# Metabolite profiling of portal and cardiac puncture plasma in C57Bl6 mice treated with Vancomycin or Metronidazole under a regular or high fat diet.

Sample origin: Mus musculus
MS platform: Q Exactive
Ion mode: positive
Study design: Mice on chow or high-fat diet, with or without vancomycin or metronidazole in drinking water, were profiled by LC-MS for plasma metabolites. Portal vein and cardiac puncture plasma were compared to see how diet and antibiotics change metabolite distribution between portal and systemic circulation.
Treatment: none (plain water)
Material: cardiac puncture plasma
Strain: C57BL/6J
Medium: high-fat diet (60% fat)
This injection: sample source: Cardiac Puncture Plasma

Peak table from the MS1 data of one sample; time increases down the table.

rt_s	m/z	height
19	123.078	5.9e5
19	214.088	1.9e5
21	203.051	5.6e5
21	242.257	1.9e6
21	212.211	6.8e5
21	186.195	5.7e5
21	216.242	5.2e5
21	184.180	4.8e5
21	188.211	4.6e5
21	104.106	3.1e5
21	114.066	2.9e5
21	113.107	2.2e5
21	187.179	2.2e5
21	758.561	2.1e5
21	118.085	1.9e5
21	185.164	1.7e5
21	199.216	2.6e6
21	171.184	2.0e6
21	240.242	1.9e6
21	141.138	1.5e6
21	117.138	1.1e6
21	111.091	9.5e5
21	87.091	4.4e5
21	130.158	4.0e5
21	118.064	3.6e5
21	156.149	3.5e5
21	88.075	3.5e5
21	244.273	2.9e5
21	157.169	2.8e5
21	187.216	2.7e5
21	80.947	2.4e5
21	146.153	2.1e5
21	328.230	2.0e5
21	144.137	2.5e6
21	101.119	3.2e5
21	116.106	3.0e5
21	102.124	1.9e5
22	240.179	1.2e6
22	284.205	6.0e5
22	212.073	2.9e5
22	141.958	1.7e5
22	100.111	1.5e6
23	163.132	1.0e6
23	184.985	3.3e5
23	196.153	6.2e5
23	114.091	2.3e5
24	135.101	3.9e5
25	144.981	3.5e5
26	128.143	1.0e6
26	163.132	9.0e5
26	79.021	5.4e5
27	296.043	5.6e5
27	79.021	6.4e5
30	79.021	6.9e5
33	102.127	2.4e6
33	75.099	2.6e5
34	83.060	1.7e5
35	146.980	2.7e5
36	163.132	9.1e5
37	79.021	8.1e5
37	86.096	2.7e5
40	83.060	1.9e5
40	74.096	2.8e6
41	114.091	2.5e5
42	74.096	2.2e6
42	171.148	6.8e5
45	171.148	6.1e5
45	100.075	2.3e5
47	79.021	8.1e5
47	114.091	2.3e5
48	171.148	5.8e5
49	74.096	1.4e6
50	79.021	7.9e5
51	100.075	2.2e5
52	83.060	2.0e5
53	114.091	2.5e5
53	79.021	8.0e5
53	171.148	6.2e5
53	223.987	4.8e5
53	163.132	8.7e5
54	171.148	6.0e5
54	114.091	2.5e5
55	130.060	5.0e5
56	173.077	3.7e5
57	100.075	2.0e5
59	194.065	3.1e5
59	130.060	5.2e5
59	177.038	4.4e5
61	206.047	1.7e5
62	223.073	4.1e5
62	154.049	3.5e5
62	136.039	1.7e5
63	134.059	6.0e5
63	83.060	2.0e5
63	100.075	2.3e5
63	163.132	8.7e5
63	250.036	7.1e5
63	171.148	6.4e5
63	211.111	1.9e5
64	250.986	1.4e6
66	151.096	1.9e6
66	369.349	1.6e6
67	168.122	4.3e5
68	300.199	3.9e5
69	114.091	2.5e5
72	241.002	7.8e5
72	163.132	8.1e5
73	239.147	9.4e5
73	195.122	2.7e6
73	256.174	3.9e5
74	146.980	1.9e5
77	196.125	2.2e5
77	212.148	1.9e5
78	163.132	8.0e5
78	130.060	5.7e5
78	296.043	4.2e5
78	144.981	3.9e5
78	85.039	2.6e5
78	173.077	2.6e5
78	116.984	2.3e5
81	217.103	2.9e5
81	79.021	6.7e5
81	283.173	1.7e5
83	140.106	2.4e5
83	407.840	1.8e5
84	114.986	7.8e5
84	188.957	1.8e5
84	190.956	1.7e5
84	409.837	2.5e5
84	312.885	8.5e5
84	508.788	4.4e5
84	510.786	2.3e5
84	114.091	2.2e5
84	213.936	1.8e5
85	310.887	8.4e5
85	116.984	8.0e5
85	506.790	4.4e5
85	308.889	2.8e5
85	314.883	2.7e5
85	504.792	2.3e5
85	163.132	7.9e5
85	344.225	1.7e5
89	706.607	2.0e5
90	716.619	5.8e5
90	76.733	3.4e5
90	768.570	2.3e5
90	696.587	1.9e5
91	368.336	2.4e5
91	715.615	2.2e6
91	295.224	7.9e5
91	319.224	4.9e5
91	693.622	2.7e5
91	121.100	2.2e5
91	736.581	2.1e5
91	175.147	3.2e5
91	293.209	2.6e5
91	147.116	2.5e5
91	311.219	2.0e5
91	303.229	1.7e5
91	367.333	8.4e5
91	243.209	2.9e5
91	688.596	2.6e5
91	687.565	2.2e5
92	666.613	9.6e5
92	776.224	5.6e5
92	660.551	5.5e5
92	777.225	4.6e5
92	76.733	4.0e5
92	684.196	2.8e5
92	277.214	2.7e5
92	76.732	2.3e5
92	76.845	2.0e5
92	684.549	1.8e5
92	371.355	1.4e6
92	610.179	5.0e5
92	161.131	4.3e5
92	532.436	4.0e5
92	708.505	2.6e5
92	698.493	2.0e5
92	638.567	3.3e5
92	149.132	2.5e5
92	662.566	1.9e5
93	536.162	8.4e5
93	658.536	6.2e5
93	634.535	5.2e5
93	516.424	2.8e5
93	339.287	2.7e5
93	680.474	2.0e6
93	702.207	9.1e5
93	219.173	7.2e5
93	636.551	6.1e5
93	337.271	1.9e5
93	666.363	1.8e5
93	638.332	1.5e6
93	621.305	1.1e6
93	610.535	3.4e5
93	612.551	2.6e5
93	698.603	2.1e5
93	628.189	1.2e6
93	488.391	2.1e5
94	144.981	4.0e5
94	146.979	2.2e5
94	683.360	1.9e5
94	423.344	2.9e5
95	371.098	1.4e6
95	554.172	9.3e5
95	419.313	4.0e5
95	391.281	8.7e5
95	682.357	5.4e5
95	72.701	3.0e5
95	576.462	2.9e5
95	447.344	2.8e5
95	409.181	2.2e5
95	576.328	6.0e5
95	475.375	5.1e5
95	363.250	4.3e5
95	393.203	4.3e5
95	445.117	2.8e5
95	371.313	2.6e5
96	223.062	7.0e5
96	297.080	4.0e5
96	202.016	3.7e5
96	480.154	1.8e5
96	377.226	5.6e5
96	745.509	3.9e5
96	463.128	3.6e5
96	461.396	3.4e5
96	248.021	1.9e5
96	190.070	1.7e5
96	577.331	2.2e5
96	469.363	1.8e5
96	788.280	1.7e5
97	279.230	7.4e5
97	431.349	6.4e5
97	403.230	3.3e5
97	405.370	3.3e5
97	374.287	3.0e5
97	172.114	1.9e6
97	477.391	3.6e5
97	447.381	3.3e5
97	460.360	2.9e5
97	446.345	2.8e5
97	353.118	3.6e5
97	558.396	3.6e5
97	732.483	1.7e5
97	432.329	1.4e6
97	415.303	1.2e6
97	430.313	6.0e5
97	251.045	3.8e5
97	489.208	2.7e5
97	491.371	1.7e5
98	204.086	5.2e5
98	512.283	4.5e5
98	668.250	3.4e5
98	674.196	2.4e5
98	467.225	2.0e5
98	222.096	1.8e5
98	718.467	1.2e6
98	279.157	1.2e6
98	149.023	8.5e5
98	299.256	8.5e5
98	556.271	8.1e5
98	337.141	6.5e5
98	205.085	3.0e5
98	345.254	3.0e5
98	544.382	2.9e5
98	413.287	2.9e5
98	220.135	2.8e5
98	313.141	2.2e5
98	401.287	2.0e5
98	618.416	1.9e5
98	467.370	1.9e5
98	395.204	1.9e5
98	289.235	1.9e5
98	492.423	1.7e5
98	163.074	2.0e6
98	182.080	1.7e6
98	506.236	1.7e6
98	414.225	9.1e5
98	343.151	8.5e5
98	150.054	6.9e5
98	404.298	6.4e5
98	199.168	5.1e5
98	387.271	2.9e5
98	676.193	2.9e5
98	418.314	2.8e5
98	397.292	2.7e5
98	516.350	2.7e5
98	790.524	2.4e5
98	459.380	2.2e5
98	171.137	2.2e5
98	294.204	1.9e5
98	156.137	1.8e5
98	442.256	1.8e5
99	321.164	8.6e5
99	360.178	3.4e5
99	353.136	2.5e5
99	504.277	2.2e5
99	532.381	1.8e5
99	531.405	1.9e6
99	690.436	1.0e6
99	776.508	9.7e5
99	445.365	9.3e5
99	341.350	9.1e5
99	676.420	6.6e5
99	582.196	5.8e5
99	116.052	5.7e5
99	281.245	5.4e5
99	164.033	5.2e5
99	704.452	5.0e5
99	227.199	4.4e5
99	502.334	3.5e5
99	461.360	3.3e5
99	390.282	3.3e5
99	604.402	3.0e5
99	269.098	2.9e5
99	518.366	2.7e5
99	762.492	2.2e5
99	586.189	1.9e5
99	469.386	1.8e5
99	490.371	1.8e5
99	446.236	1.7e5
99	416.297	1.7e5
99	358.199	1.8e6
99	297.240	4.6e5
99	442.168	4.4e5
99	376.267	2.6e5
99	373.256	2.6e5
99	269.246	2.6e5
99	359.240	2.5e5
99	590.386	2.4e5
99	443.309	2.4e5
99	748.477	2.2e5
99	576.371	2.1e5
99	402.281	2.0e5
99	330.261	1.9e5
99	521.417	1.8e5
99	207.173	1.7e5
99	446.308	5.4e5
99	225.184	2.7e5
100	662.406	6.1e5
100	184.096	5.8e5
100	263.126	5.0e5
100	578.256	3.9e5
100	648.390	3.8e5
100	249.110	3.6e5
100	251.199	2.2e5
100	223.168	8.0e5
100	504.350	3.3e5
100	195.137	2.3e5
100	559.380	2.1e5
100	487.324	1.8e5
100	420.329	1.0e6
100	385.292	1.5e6
100	666.613	9.6e5
100	473.308	9.1e5
100	264.052	6.0e5
100	359.202	4.6e5
100	463.375	2.8e5
100	455.297	2.4e5
100	590.422	1.7e5
101	385.343	5.5e5
101	383.328	5.2e5
101	135.116	4.8e5
101	165.090	4.5e5
101	441.281	3.1e5
101	285.092	3.0e5
101	250.036	2.5e5
101	149.095	1.8e5
101	459.292	1.1e6
101	502.241	1.0e6
101	223.987	7.5e5
101	161.132	6.4e5
101	147.116	4.2e5
101	383.364	3.9e5
101	634.374	3.4e5
101	121.100	3.4e5
101	149.132	2.8e5
101	257.225	2.4e5
101	189.163	2.3e5
101	203.178	2.3e5
101	205.194	1.9e5
101	734.270	1.9e5
101	163.147	1.7e5
101	481.274	1.7e5
101	403.281	1.7e5
101	490.334	1.9e6
101	576.407	1.6e6
101	476.319	1.6e6
101	562.391	9.3e5
101	667.616	5.0e5
101	243.209	4.9e5
101	175.147	4.3e5
101	446.251	3.3e5
101	413.214	3.2e5
101	614.239	3.0e5
101	219.209	2.5e5
101	92.335	2.2e5
101	545.365	2.1e5
101	81.069	2.0e5
